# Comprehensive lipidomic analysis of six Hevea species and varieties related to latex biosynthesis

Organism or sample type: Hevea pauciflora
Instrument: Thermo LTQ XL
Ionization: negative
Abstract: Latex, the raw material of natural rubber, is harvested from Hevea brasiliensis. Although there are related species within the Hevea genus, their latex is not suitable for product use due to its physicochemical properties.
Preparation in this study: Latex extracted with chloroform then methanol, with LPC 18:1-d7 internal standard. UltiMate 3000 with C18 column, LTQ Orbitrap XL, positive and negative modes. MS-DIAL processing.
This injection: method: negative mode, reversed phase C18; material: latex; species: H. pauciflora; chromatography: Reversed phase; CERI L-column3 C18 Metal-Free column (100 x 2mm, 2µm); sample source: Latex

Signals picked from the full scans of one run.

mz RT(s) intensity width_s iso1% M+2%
1190.6 260 1.8e3 6 - -
502.1 260 2.7e3 28 - -
233.2 268 7.2e3 24 - -
543.1 275 7.9e3 63 - -
210.9 275 3.1e3 34 - -
1146.0 275 2.7e3 32 - -
425.1 279 3.3e3 21 - -
1262.7 280 2.7e3 17 - -
250.2 280 2.2e3 12 - -
501.1 285 6.7e3 10 - -
641.1 299 1.4e4 386 - -
249.1 299 1.3e4 50 16 -
425.1 299 2.7e3 7 - -
1146.0 299 2.5e3 25 - -
214.9 299 2.2e3 6 - -
210.9 300 2.8e3 4 - -
233.2 300 6.7e3 17 - -
1262.7 304 2.1e3 9 - -
233.2 307 5.0e3 8 - -
210.9 307 2.8e3 18 - -
1129.3 310 7.5e3 236 - -
249.1 314 1.3e4 27 - -
425.1 314 3.4e3 17 - -
544.1 314 3.4e3 21 - -
215.0 318 1.9e3 9 - -
543.1 321 7.8e3 38 - -
544.1 339 2.3e3 16 - -
211.0 342 3.3e3 7 - -
250.2 345 2.3e3 11 - -
233.2 349 6.6e3 91 - -
250.2 354 3.1e3 7 - -
210.9 356 2.6e3 12 - -
1163.1 356 2.2e3 13 - -
1106.1 358 3.1e3 61 - -
1146.0 359 2.3e3 24 - -
425.1 360 3.4e3 37 - -
249.1 362 1.4e4 27 - -
249.1 369 1.6e4 47 - -
311.2 370 3.8e3 13 - -
544.1 370 2.4e3 10 - -
210.9 377 2.8e3 5 - -
311.2 393 4.2e3 16 - -
210.9 395 2.7e3 23 - -
543.1 398 7.1e3 41 - -
1122.3 403 3.2e3 55 - -
250.1 409 3.4e3 49 - -
643.1 414 2.0e3 9 - -
249.1 415 1.5e4 82 - -
1146.0 415 2.5e3 9 - -
425.1 416 3.9e3 47 - -
387.0 419 2.2e3 12 - -
581.2 421 2.1e3 10 - -
425.1 429 5.4e3 85 - -
503.2 429 1.8e3 12 - -
1146.0 436 2.8e3 103 - -
502.1 442 8.0e3 114 - -
581.2 448 2.1e3 13 - -
501.1 449 1.9e4 240 - -
210.9 449 3.1e3 17 - -
503.1 458 3.0e3 19 - -
1106.1 463 3.6e3 130 - -
325.2 466 6.2e3 37 - -
485.3 469 3.9e3 28 - -
214.9 474 2.3e3 15 - -
262.0 478 1.4e3 14 - -
1262.7 479 2.5e3 28 - -
233.2 485 7.5e3 67 - -
543.1 488 7.2e3 110 - -
637.1 490 4.1e3 26 - -
517.1 495 4.2e3 145 - -
250.2 497 2.4e3 15 - -
503.1 503 5.5e3 68 - -
214.9 504 2.2e3 10 - -
485.3 505 4.6e3 12 - -
631.0 505 2.3e3 13 - -
1129.3 508 7.6e3 428 - -
1106.1 508 3.2e3 108 - -
637.1 513 6.7e3 20 - -
1122.3 519 2.8e3 200 - -
573.4 526 2.8e4 13 35 -
485.3 526 7.2e3 36 - -
502.1 526 4.8e3 16 - -
513.4 526 3.3e3 9 - -
593.2 527 1.6e4 62 44 -
502.1 537 5.8e3 86 - -
1146.0 537 2.7e3 90 - -
339.2 537 2.6e3 14 - -
638.1 542 3.5e3 56 - -
1262.7 542 2.3e3 22 - -
250.1 543 2.7e3 14 - -
210.9 544 3.0e3 78 - -
593.2 547 1.4e4 133 - -
250.2 549 2.8e3 32 - -
573.4 553 2.0e5 17 27 5
641.4 553 2.1e4 14 - -
513.4 553 2.1e4 14 - -
590.4 553 1.4e4 19 - -
625.4 553 1.3e4 14 - -
572.4 553 1.2e4 18 - -
563.4 553 1.0e4 14 28 -
485.3 553 8.0e3 18 - -
709.4 553 3.9e3 14 - -
249.1 565 1.4e4 100 - -
503.1 565 4.7e3 60 - -
659.1 571 1.9e3 12 - -
233.2 587 7.5e3 67 - -
250.1 590 2.6e3 21 - -
1262.7 590 2.3e3 74 - -
637.1 593 1.1e4 110 - -
425.1 593 4.7e3 116 - -
485.3 597 1.1e4 65 38 -
543.1 599 6.8e3 70 - -
233.2 608 6.7e3 39 - -
250.1 613 2.5e3 26 - -
621.2 615 2.5e3 9 - -
517.1 616 3.1e3 38 - -
638.2 618 3.8e3 42 - -
485.3 628 6.7e3 24 - -
211.0 628 2.1e3 20 - -
1122.3 630 2.8e3 54 - -
234.2 633 2.2e3 19 - -
757.2 637 3.6e3 89 - -
1146.0 638 2.2e3 6 - -
880.4 639 2.2e3 14 - -
1106.1 648 3.0e3 57 - -
577.2 650 3.3e3 50 - -
729.2 652 4.1e3 95 - -
1146.0 652 2.2e3 20 - -
880.4 652 2.1e3 12 - -
501.1 653 1.3e4 72 - -
249.1 654 1.5e4 81 - -
730.1 656 2.1e3 10 - -
1262.7 659 2.7e3 14 - -
577.2 661 3.5e3 10 - -
250.2 661 2.1e3 14 - -
638.2 663 3.2e3 22 - -
655.4 664 4.1e3 8 - -
543.1 675 6.6e3 38 - -
250.2 676 2.6e3 16 - -
641.1 677 1.1e4 84 - -
485.3 681 4.6e3 11 - -
1146.0 684 2.2e3 22 - -
641.1 686 1.0e4 37 - -
1262.7 687 2.6e3 22 - -
233.2 689 7.3e3 72 - -
994.9 692 3.7e3 20 - -
594.2 694 4.5e3 54 - -
577.2 694 2.7e3 26 - -
642.1 697 3.0e3 12 - -
729.2 698 2.6e3 8 - -
250.2 701 2.1e3 16 - -
715.2 703 2.3e3 15 - -
250.2 703 2.1e3 13 - -
485.3 712 5.0e3 41 - -
1146.0 713 2.8e3 17 - -
543.1 714 6.3e3 60 - -
1044.9 714 3.8e3 27 - -
1262.7 714 2.4e3 17 - -
249.1 716 1.6e4 100 - -
501.1 721 1.2e4 71 - -
485.3 729 4.7e3 22 - -
477.2 729 2.7e3 17 - -
1122.3 735 2.5e3 83 - -
250.2 736 3.2e3 49 - -
880.4 736 2.0e3 13 - -
425.1 738 3.6e3 48 - -
729.4 740 3.6e3 7 - -
641.1 741 1.0e4 164 - -
714.2 742 1.1e4 72 - -
1094.9 746 3.0e3 17 - -
1262.7 746 2.2e3 28 - -
1146.0 749 2.8e3 56 - -
461.4 750 2.8e3 9 - -
477.2 754 3.5e3 24 - -
729.2 756 4.2e3 26 - -
461.4 758 2.9e3 11 - -
642.1 760 2.7e3 71 - -
685.2 770 3.7e3 75 - -
543.1 772 5.2e3 28 - -
1144.9 772 3.3e3 11 - -
501.1 775 1.1e4 98 - -
485.3 776 4.8e3 69 - -
642.1 776 3.2e3 15 - -
655.4 778 2.8e3 12 - -
757.2 778 2.2e3 15 - -
477.3 780 3.2e3 16 - -
1122.3 787 3.1e3 39 - -
281.2 787 1.4e3 17 - -
1146.0 793 2.6e3 22 - -
669.5 795 8.3e3 17 55 -
249.1 803 1.6e4 69 - -
1262.7 803 2.2e3 23 - -
250.1 810 3.1e3 40 - -
461.4 822 3.0e3 28 - -
233.2 825 6.5e3 25 - -
250.2 825 3.4e3 38 - -
1262.7 825 3.0e3 31 - -
714.2 830 1.4e4 73 29 -
653.5 830 4.2e3 6 - -
517.1 830 3.0e3 58 - -
